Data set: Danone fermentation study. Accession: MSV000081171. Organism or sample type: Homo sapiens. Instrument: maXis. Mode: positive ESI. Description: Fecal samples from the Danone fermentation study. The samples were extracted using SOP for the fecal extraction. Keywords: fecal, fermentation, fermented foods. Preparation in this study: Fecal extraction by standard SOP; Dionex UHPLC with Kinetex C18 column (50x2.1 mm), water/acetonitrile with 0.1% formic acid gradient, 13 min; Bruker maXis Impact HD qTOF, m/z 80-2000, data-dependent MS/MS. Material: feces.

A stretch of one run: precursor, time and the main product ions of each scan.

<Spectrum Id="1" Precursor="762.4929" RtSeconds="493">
<m_z>90.9746 117.0906 158.9687 184.8907 199.0993 226.9474 302.7156 345.1906 348.2441 389.0563 395.2655 445.2902 488.3359 493.7753 495.0139 508.2812 631.0321 640.3721 655.2179 680.9937 724.9670 725.8231 727.4840 728.5011 729.0056 729.5024 729.9898 744.8297 745.1595 758.5043 759.0143 759.5486 759.5888 759.6785 760.0026 760.5586</m_z>
<int>6 6 13 17 6 22 6 10 6 6 6 9 8 7 7 6 7 7 8 6 7 7 11 100 65 28 17 6 8 6 11 12 14 7 7 15</int>
</Spectrum>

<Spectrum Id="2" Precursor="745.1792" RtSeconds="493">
<m_z>83.0880 166.0893 176.1299 177.1119 184.8920 200.9539 216.9249 226.9500 247.8296 265.8513 302.2034 322.8884 380.2597 408.9373 430.9077 496.8640 505.8604 540.8814 554.3660 612.9368 679.4704 693.5858 722.4344 724.3681 738.4628 741.4775 741.8724 742.4019 743.0275 743.1755 743.4521 743.5574 745.1789</m_z>
<int>9 5 4 4 7 14 7 13 6 4 4 5 6 4 5 6 4 6 4 5 7 5 4 6 4 11 6 7 7 7 8 10 100</int>
</Spectrum>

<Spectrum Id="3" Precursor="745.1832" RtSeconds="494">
<m_z>87.0422 158.9613 184.8888 186.9179 229.1552 244.1672 267.0652 274.1979 331.2086 349.8270 389.2469 430.9113 437.1986 438.2919 447.3000 505.3366 514.6724 524.3452 544.3511 600.2438 694.5019 724.8088 733.3711 737.5040 741.8080 743.1915 743.5295 745.1747</m_z>
<int>16 13 13 11 13 11 10 12 13 8 11 10 10 13 11 9 8 14 10 11 10 8 9 15 12 12 21 100</int>
</Spectrum>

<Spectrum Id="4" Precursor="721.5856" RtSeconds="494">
<m_z>81.0327 117.0926 157.1027 157.1220 158.9626 175.1328 186.1234 206.1405 215.1411 226.9523 233.1751 244.1698 273.1797 331.2125 332.2123 337.1050 390.2442 447.2986 505.3459 506.3359 563.3683 563.4027 564.3751 621.3972 622.4291 679.4619 718.9631 719.4661 721.5818</m_z>
<int>27 42 25 40 23 22 50 34 45 34 30 14 16 15 15 22 13 49 28 14 37 20 32 24 23 28 13 15 100</int>
</Spectrum>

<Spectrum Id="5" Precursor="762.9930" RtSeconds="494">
<m_z>90.9796 158.9632 216.9204 218.9266 226.9488 238.9048 250.1446 262.1048 288.9176 337.1031 357.2324 405.2534 421.2274 445.2801 447.3111 488.8917 543.8501 556.8553 576.4194 598.3840 724.0300 724.9761 727.9639 728.5042 728.8762 728.9965 729.4189 729.4949 730.0031 744.2427 744.5013 745.4990 759.5668 759.9542 760.0686 760.5609</m_z>
<int>10 16 16 11 29 6 7 5 6 18 7 5 6 6 6 6 6 5 5 5 6 11 5 100 11 42 6 38 14 6 10 6 12 6 6 5</int>
</Spectrum>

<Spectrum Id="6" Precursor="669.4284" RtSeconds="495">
<m_z>87.0442 140.0688 158.9601 162.9949 184.8918 186.1156 203.1278 204.1295 226.9508 252.8759 258.1598 283.2650 284.9088 287.1369 287.1943 288.9376 311.2953 337.1052 362.9244 466.8443 599.4096 600.4199 621.4018 622.8119 636.2902 643.4511 646.0740 646.9269 648.4604 665.9351 666.4482 666.6300 666.9529 667.4726 667.6277 669.4303</m_z>
<int>12 7 8 5 7 11 11 6 16 9 7 9 7 9 10 6 9 7 12 7 12 14 11 7 6 6 6 7 6 7 8 6 13 20 7 100</int>
</Spectrum>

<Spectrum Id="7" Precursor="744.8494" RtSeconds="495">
<m_z>117.0890 200.9501 215.1652 254.2865 279.2322 288.1487 313.1576 325.2130 331.2041 336.9265 337.1227 369.2272 375.1994 429.2834 505.3321 526.3495 577.0216 595.3550 608.8925 708.0402 737.5242 741.4295 742.0229 742.8397 743.1898 744.8481</m_z>
<int>12 19 9 9 9 12 9 18 11 13 9 11 10 11 11 9 9 15 9 12 12 9 12 15 11 100</int>
</Spectrum>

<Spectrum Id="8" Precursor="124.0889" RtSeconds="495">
<m_z>84.0620 124.0860</m_z>
<int>6 100</int>
</Spectrum>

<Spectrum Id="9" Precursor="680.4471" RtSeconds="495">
<m_z>85.1011 99.0823 101.0566 133.0854 175.1142 200.9524 270.9742 273.1804 335.2147 337.0446 337.1058 338.1083 365.1352 366.1409 420.8805 489.3196 566.7429 573.3629 651.4258 656.0842 656.3885 664.4446 665.9413 677.4068 677.4790 677.9364 678.0895 678.4085 678.4498 680.4526</m_z>
<int>4 5 6 5 4 11 7 4 4 4 37 16 100 17 4 5 4 4 5 5 4 4 5 25 8 6 4 8 11 31</int>
</Spectrum>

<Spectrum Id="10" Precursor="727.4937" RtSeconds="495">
<m_z>99.0810 101.0966 117.0910 137.1087 175.1317 186.1255 215.1466 233.1748 244.1666 273.1792 273.6951 302.2081 331.2307 389.2573 397.2178 501.2986 505.3237 505.8545 534.8801 564.3792 621.4185 679.4709 718.4993 724.2811 724.4773 724.9806 725.1396 725.4946 725.9586 727.4897</m_z>
<int>6 2 6 2 5 2 3 5 5 4 4 2 3 2 2 2 4 2 3 3 2 6 3 2 8 7 3 8 3 100</int>
</Spectrum>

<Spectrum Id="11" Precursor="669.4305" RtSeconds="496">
<m_z>87.0450 88.0419 151.1117 197.1133 226.9519 229.1433 244.1523 311.2953 355.2145 400.9087 411.3545 433.2811 519.3215 565.8935 569.7193 573.3607 573.3934 599.4224 600.4291 646.4605 647.4372 662.4716 666.2106 666.4253 666.9612 667.2162 667.4623 667.7994 667.8431 669.4343</m_z>
<int>11 2 2 2 3 3 2 2 2 2 1 2 2 3 2 2 3 6 5 3 2 2 2 2 4 2 10 1 2 100</int>
</Spectrum>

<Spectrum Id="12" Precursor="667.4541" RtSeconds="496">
<m_z>87.0439 90.9767 143.9968 145.0845 158.9687 226.9496 229.1535 287.1832 362.9261 394.8879 415.2308 583.8386 593.3897 599.4205 600.4301 601.4294 621.4066 634.5593 646.2697 646.4310 646.9328 664.3533 664.4104 664.4435 664.4879 664.7717 664.9229 665.4160 667.4579</m_z>
<int>100 21 13 22 23 36 16 15 23 15 18 16 14 24 43 16 16 14 13 14 15 13 23 21 25 14 13 38 66</int>
</Spectrum>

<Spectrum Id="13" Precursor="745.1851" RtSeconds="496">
<m_z>90.9747 99.0802 200.9592 228.8139 244.1759 286.8895 337.1113 360.2609 365.1364 383.2610 409.2715 429.2959 438.7910 496.8349 499.3708 506.3452 516.3342 554.3618 603.4157 621.7817 701.5521 713.4653 718.4941 738.5298 740.2609 741.4817 741.5506 742.4670 743.4633 743.5096 743.5446 745.1813</m_z>
<int>6 5 5 5 5 5 8 5 6 7 10 5 6 10 7 6 5 8 5 5 5 8 5 7 5 6 11 9 5 6 13 100</int>
</Spectrum>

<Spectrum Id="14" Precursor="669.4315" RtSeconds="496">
<m_z>87.0443 99.0792 101.0761 200.1191 200.9530 203.1259 226.9514 229.1433 261.1710 311.2900 337.0998 362.9267 365.1356 451.1880 534.3851 599.3386 599.4252 600.4336 621.4055 623.4186 646.9255 665.9473 666.9511 667.3869 667.4686 669.4317</m_z>
<int>7 2 2 2 2 3 3 4 1 2 1 2 2 1 1 1 5 2 1 1 2 1 8 2 3 100</int>
</Spectrum>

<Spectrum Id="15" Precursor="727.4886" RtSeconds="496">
<m_z>99.0829 101.0981 115.0757 117.0906 175.1332 184.8859 186.1231 189.8662 214.1306 226.9455 252.8725 273.1865 302.2106 387.2465 389.2585 429.2972 505.3345 561.3624 563.3881 600.4266 621.4150 650.4752 677.4510 679.4726 706.4784 723.6169 724.4229 724.4695 724.9727 725.5122 725.8403 725.9694 727.4914</m_z>
<int>2 3 5 4 5 2 5 2 2 2 2 4 2 3 3 2 3 2 3 2 3 2 2 2 2 2 3 8 13 5 4 3 100</int>
</Spectrum>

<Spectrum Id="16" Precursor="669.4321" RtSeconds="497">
<m_z>81.0311 87.0438 145.0855 158.9638 186.1238 198.0882 200.1214 200.9473 203.1312 216.9275 226.9506 229.1403 241.1015 243.1612 258.1587 287.6868 299.1399 342.1942 599.4344 600.4117 602.4404 621.4107 636.9140 646.4133 647.9128 666.4396 666.9522 667.3970 667.4578 669.4326</m_z>
<int>1 7 1 2 1 1 1 1 1 1 2 1 1 1 2 1 1 1 2 2 1 1 2 1 1 1 9 2 7 100</int>
</Spectrum>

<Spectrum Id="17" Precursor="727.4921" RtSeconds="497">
<m_z>115.0722 117.0904 184.8924 233.1829 273.1899 274.1884 301.7087 302.2097 320.8609 331.2296 337.1107 371.2397 387.2378 389.2527 445.2709 456.8228 476.3371 484.1828 503.2954 505.3286 563.3752 575.3674 599.4334 619.9170 685.4301 691.9592 724.4714 724.9730 725.0192 725.4007 725.4770 725.6735 727.4909</m_z>
<int>3 2 3 3 2 2 3 3 2 2 2 3 2 3 2 2 2 2 3 2 3 3 4 2 2 2 4 6 5 2 12 3 100</int>
</Spectrum>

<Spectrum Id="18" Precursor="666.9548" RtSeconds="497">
<m_z>87.0453 157.1223 184.8918 200.1254 201.1283 229.1528 283.2627 306.9054 310.9929 337.0994 352.9572 371.2429 530.9727 531.3579 599.4382 600.4378 617.4130 632.0670 646.4301 646.4902 647.4163 663.4666 664.9681 666.9556</m_z>
<int>31 10 11 11 12 14 11 12 12 13 12 10 10 10 11 11 17 11 41 12 11 19 11 100</int>
</Spectrum>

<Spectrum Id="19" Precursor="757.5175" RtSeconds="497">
<m_z>117.0928 158.9650 158.9815 161.1201 187.1002 211.0267 215.1476 217.1049 226.9547 254.1980 273.1880 302.2125 331.2202 341.7034 346.7840 353.0498 365.1362 366.1496 427.2153 553.6615 556.8704 669.5994 724.4816 727.4990 728.5052 735.4424 735.7724 743.5575 753.9775 754.1201 754.6229 754.9864 755.0429 755.4875 755.5689 757.5197</m_z>
<int>7 5 4 5 3 3 4 3 16 3 4 3 3 3 4 3 10 5 4 4 3 4 3 9 8 4 5 3 3 3 3 4 7 11 15 100</int>
</Spectrum>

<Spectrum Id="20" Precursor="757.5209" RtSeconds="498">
<m_z>90.9755 117.0862 224.8838 226.9504 233.1719 244.1674 252.8766 280.1656 284.8230 302.7057 307.2258 320.8664 331.2292 339.1038 352.8978 364.1329 365.1331 366.1424 488.8651 495.9422 563.3887 598.8693 669.7946 677.4307 727.4926 727.9807 728.4951 736.9651 748.7349 754.5046 754.6086 755.0491 755.1296 755.4677 755.5459 757.5195</m_z>
<int>2 2 2 5 2 3 2 2 2 2 2 2 2 2 2 2 17 3 2 2 2 2 2 2 4 3 2 2 2 5 2 6 2 2 8 100</int>
</Spectrum>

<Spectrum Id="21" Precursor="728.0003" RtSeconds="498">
<m_z>87.0822 115.0756 117.0902 175.1233 184.8952 185.1184 214.1376 226.9524 252.8773 272.1890 273.7004 337.1039 338.0728 338.1148 388.8433 411.2855 413.2637 414.2753 458.1951 563.3691 608.7662 621.4251 623.4460 669.4380 717.9618 718.5048 720.2161 723.3664 724.4694 725.2493 725.5102 725.8442 726.0253 727.9929</m_z>
<int>3 7 5 3 4 5 5 6 4 3 4 92 4 11 3 3 3 3 3 3 4 3 3 3 3 5 4 3 10 3 13 7 10 100</int>
</Spectrum>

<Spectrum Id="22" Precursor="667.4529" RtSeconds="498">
<m_z>85.1012 87.0454 88.0477 126.9798 128.9521 200.1190 203.1248 226.9516 229.1073 233.1730 329.2438 351.1920 362.8911 366.1442 393.3147 523.8289 528.3633 533.3287 567.3698 599.3853 631.4075 632.4311 646.4349 646.9302 664.4763 664.5196 665.4769 667.4548</m_z>
<int>11 100 12 12 13 20 22 21 12 14 11 12 14 15 12 11 12 11 12 18 14 18 37 50 35 11 13 55</int>
</Spectrum>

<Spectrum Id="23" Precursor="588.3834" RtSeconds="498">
<m_z>81.0281 88.0376 132.9863 158.9627 204.9233 218.9167 226.9040 226.9539 235.1397 251.1829 306.9327 312.9828 314.8240 336.1053 337.1109 342.8871 352.9056 504.3759 506.3328 517.3836 554.3717 565.3792 565.8674 584.2639 585.0598 585.3700 585.4266 585.9196 586.4051 586.4775 588.3862</m_z>
<int>5 4 3 11 3 6 3 6 4 4 4 3 4 6 4 6 4 3 4 3 3 5 3 5 4 3 9 7 6 5 100</int>
</Spectrum>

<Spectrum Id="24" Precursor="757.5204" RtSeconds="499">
<m_z>117.0910 159.9722 174.9379 175.1344 187.1059 216.9204 226.9509 234.1692 244.1633 258.1472 302.2104 336.9325 365.1360 366.1353 389.2440 448.3426 505.3617 516.6894 541.3267 558.8727 558.9249 563.3688 636.4330 707.0872 717.2737 721.4850 726.5116 727.4858 728.5092 729.0229 754.5552 755.0031 755.0477 755.4413 755.5616 757.5211</m_z>
<int>3 1 2 3 1 2 3 1 3 1 1 2 15 4 1 1 1 1 1 1 1 2 1 1 1 1 2 2 2 2 6 2 4 1 10 100</int>
</Spectrum>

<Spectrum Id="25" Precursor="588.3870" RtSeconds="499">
<m_z>87.0822 157.1207 184.8879 185.1129 206.1423 219.9283 247.1630 249.1582 252.8658 256.0156 282.8652 377.1878 386.9106 403.9402 413.2583 421.3246 451.3701 452.3801 452.8401 458.1917 487.3108 499.3820 519.3220 524.5066 553.3923 565.3231 565.8372 565.8898 566.3774 585.4217 585.4695 586.4243 588.3834</m_z>
<int>3 3 7 5 3 4 3 4 3 3 3 3 4 4 4 3 4 3 3 3 3 4 3 4 6 3 4 3 3 4 5 8 100</int>
</Spectrum>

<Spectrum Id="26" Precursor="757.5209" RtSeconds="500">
<m_z>117.0913 158.9616 175.1334 200.9604 215.1455 216.9221 226.9529 233.1609 244.1780 273.1857 302.7047 321.7837 340.2310 365.1341 366.1418 445.2806 503.3175 631.1395 746.5197 746.7418 747.0229 749.0319 754.5629 755.0480 755.4654 755.5577 757.5215</m_z>
<int>1 1 2 1 2 1 2 1 1 1 1 1 1 2 1 1 1 1 1 1 3 1 2 6 1 9 100</int>
</Spectrum>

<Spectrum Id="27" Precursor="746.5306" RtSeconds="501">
<m_z>81.0322 87.0438 99.0792 115.0740 117.0903 118.0914 157.1005 157.1221 175.1325 215.1480 226.9443 233.1738 244.1653 273.1807 291.2207 303.2124 336.9307 360.2628 447.2893 505.3385 525.8542 563.3761 621.4234 679.4778 713.4885 743.1782 743.5410 744.1637 744.4561 744.5008 744.8453</m_z>
<int>8 6 6 7 22 4 4 8 14 16 5 15 14 4 4 4 4 4 4 4 4 8 5 5 4 5 4 4 6 8 100</int>
</Spectrum>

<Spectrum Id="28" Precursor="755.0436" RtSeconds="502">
<m_z>101.0936 117.0913 118.0945 175.1318 186.1233 215.1235 215.1491 226.9512 233.1756 273.1668 331.7276 366.1461 389.2451 390.2614 430.2835 437.1917 445.2805 447.2869 503.3199 563.3703 621.4228 647.4889 737.5075 738.5147 741.4989 747.0313 751.5424 753.4761 755.0386</m_z>
<int>13 41 15 11 25 15 19 24 12 23 18 13 18 11 12 12 14 13 13 22 16 14 19 12 13 13 24 15 100</int>
</Spectrum>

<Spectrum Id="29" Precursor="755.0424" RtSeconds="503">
<m_z>81.0299 117.0924 175.1324 176.1353 215.1446 226.9508 233.1760 273.1855 313.2102 331.2239 365.1423 389.2469 399.2911 429.2818 445.2768 447.2928 563.3777 616.8378 621.4131 661.4385 679.4620 747.5319 751.5104 752.3970 753.5138 755.0455</m_z>
<int>13 37 32 14 21 32 18 33 14 11 13 17 11 14 14 22 28 12 22 11 13 14 18 13 13 100</int>
</Spectrum>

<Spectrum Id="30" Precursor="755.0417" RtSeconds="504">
<m_z>81.0301 117.0912 157.1028 175.1360 184.8892 186.1226 233.1692 244.1656 255.1631 273.1866 302.2067 302.7103 313.2043 331.2131 429.2817 447.2954 505.3338 562.3611 563.3911 621.4172 622.4165 679.4705 738.4937 746.5438 750.1315 750.6911 751.5192 752.5607 755.0405</m_z>
<int>15 45 13 22 11 19 24 34 16 23 23 19 12 19 12 19 30 13 13 37 11 13 16 19 14 13 17 19 100</int>
</Spectrum>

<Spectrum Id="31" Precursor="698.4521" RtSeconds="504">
<m_z>82.0820 87.0444 140.0738 157.1237 158.9626 166.9271 200.1226 218.9193 226.9480 233.1733 258.1622 281.0331 291.2255 298.9708 321.1488 337.1032 341.1932 353.7745 365.1426 400.1358 409.1217 429.2879 444.2671 490.9126 530.8512 579.6450 628.3939 632.4229 633.9484 669.4230 675.4565 695.5269 695.9703 696.4883 698.4536</m_z>
<int>2 5 3 4 6 3 2 3 8 2 3 3 4 3 3 8 3 3 8 2 3 3 3 3 2 4 2 3 3 4 13 4 20 15 100</int>
</Spectrum>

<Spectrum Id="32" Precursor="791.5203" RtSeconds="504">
<m_z>184.8876 207.0137 209.0188 216.9231 226.9492 252.8725 255.0595 320.8600 337.0968 362.9229 388.7678 430.8619 563.3715 594.6760 736.4188 742.5009 756.5133 756.9813 757.4536 757.5213 757.5908 757.6599 758.0254 758.3474 758.4247 758.5245 759.0307 759.5204 787.5537 788.5067 788.5934 788.9191 789.0549 789.5626 789.9963 791.5320</m_z>
<int>13 5 6 12 9 6 5 7 11 8 5 7 7 5 6 5 14 5 6 100 10 5 91 9 7 63 18 13 8 5 6 7 7 10 6 6</int>
</Spectrum>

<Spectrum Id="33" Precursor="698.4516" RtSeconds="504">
<m_z>81.0659 87.0436 88.0472 200.1238 215.1343 226.9521 229.1421 258.1639 283.1608 284.8705 308.8522 311.2983 320.8824 361.3345 365.1377 403.2767 418.9488 430.9039 447.7359 539.3416 563.8322 573.3519 602.4604 646.4323 646.9221 662.2405 675.4484 675.9435 676.4564 694.7966 695.5335 695.9752 696.4704 696.6475 698.4504</m_z>
<int>2 6 3 2 2 8 3 2 2 2 2 2 2 2 5 2 2 2 2 2 2 2 2 2 2 2 3 7 3 2 2 6 12 2 100</int>
</Spectrum>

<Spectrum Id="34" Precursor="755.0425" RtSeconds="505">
<m_z>81.0312 117.0882 175.1303 213.1118 233.1768 244.1707 273.1860 291.2171 313.1950 331.2192 360.7533 389.2528 445.2807 447.2892 505.3356 563.3821 621.4209 679.4596 680.4736 735.5015 737.5042 746.5123 747.0376 751.5132 752.1675 753.0181 753.4433 753.5342 755.0432</m_z>
<int>13 22 12 14 15 27 34 17 12 15 10 16 11 28 26 34 20 17 10 13 18 17 19 11 11 11 13 11 100</int>
</Spectrum>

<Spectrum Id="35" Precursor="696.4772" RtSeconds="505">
<m_z>87.0438 133.0883 145.0868 184.8861 190.9731 200.9509 201.1175 216.9196 226.9492 229.1387 235.1960 243.1607 255.1511 278.9568 287.1942 337.1006 338.0616 420.8848 434.9197 490.8918 531.3331 557.7543 566.9152 646.4296 669.7173 675.4399 675.4756 675.9466 681.1549 690.5841 693.4808 693.5392 696.4684</m_z>
<int>100 19 18 36 21 27 28 21 67 36 28 18 17 17 20 39 16 17 17 18 20 29 17 21 19 34 17 20 16 20 35 20 33</int>
</Spectrum>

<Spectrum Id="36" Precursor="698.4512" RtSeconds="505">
<m_z>87.0436 89.0608 90.9758 203.1294 218.9185 226.9537 229.1462 258.1643 261.1653 283.2028 294.8626 312.1853 341.1899 406.2145 430.9143 586.3353 646.4352 649.4198 653.3794 675.4499 675.9366 694.4615 694.9281 695.4652 695.9728 696.4799 698.4531</m_z>
<int>10 1 1 1 1 6 2 2 1 1 1 1 1 1 1 1 1 1 1 2 2 1 2 1 10 9 100</int>
</Spectrum>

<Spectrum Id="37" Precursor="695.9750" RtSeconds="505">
<m_z>87.0438 128.9548 185.8885 200.1228 200.9518 203.1291 216.9241 218.9272 226.9573 253.1479 296.1782 359.9778 399.2390 420.7938 430.9161 503.3847 648.0120 675.4618 675.9409 676.4612 677.7374 692.3724 692.4542 693.4358 694.0161 695.9722</m_z>
<int>68 9 8 19 13 12 9 13 10 9 10 8 10 9 29 10 9 14 10 9 10 9 16 19 9 100</int>
</Spectrum>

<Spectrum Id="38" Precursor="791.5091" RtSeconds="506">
<m_z>158.9634 184.0684 184.8920 186.9132 200.9511 226.9521 243.9418 252.8720 273.1886 339.1284 341.1005 349.1732 366.1470 371.2435 381.2664 403.2332 448.8253 464.2907 473.3734 620.8048 742.6982 748.3710 750.0059 756.5147 756.9969 757.5192 758.0165 758.5257 759.0399 759.5367 772.7924 788.0668 788.2157 788.5466 788.8624 789.5338</m_z>
<int>12 5 8 7 6 31 7 9 5 5 5 7 6 6 5 6 6 6 5 7 5 5 6 15 16 100 76 21 12 12 5 5 9 10 16 10</int>
</Spectrum>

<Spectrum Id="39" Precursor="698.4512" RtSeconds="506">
<m_z>87.0440 90.9794 158.9637 200.1241 200.9504 203.1187 226.9519 229.1438 258.1656 287.1821 294.9430 299.1486 337.1038 417.2526 430.9113 475.2875 487.8909 531.3244 675.4540 675.9437 676.4331 689.4859 695.9731 696.4802 698.4532</m_z>
<int>11 1 2 3 1 1 3 2 1 1 1 1 1 2 1 1 1 1 3 2 1 1 9 6 100</int>
</Spectrum>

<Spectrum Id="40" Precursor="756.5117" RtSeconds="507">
<m_z>101.0962 117.0900 157.1146 175.1395 200.9519 226.9548 255.1523 273.1895 302.2068 311.2172 331.2067 331.2346 365.1182 389.2469 389.2708 503.3188 505.3329 505.8530 561.3617 563.3699 619.3962 621.4211 679.4696 737.5178 750.2353 753.4886 754.0314 754.5323 756.5095</m_z>
<int>2 4 2 2 1 2 2 3 2 2 3 2 1 2 2 2 2 2 2 2 2 2 4 1 2 2 4 5 100</int>
</Spectrum>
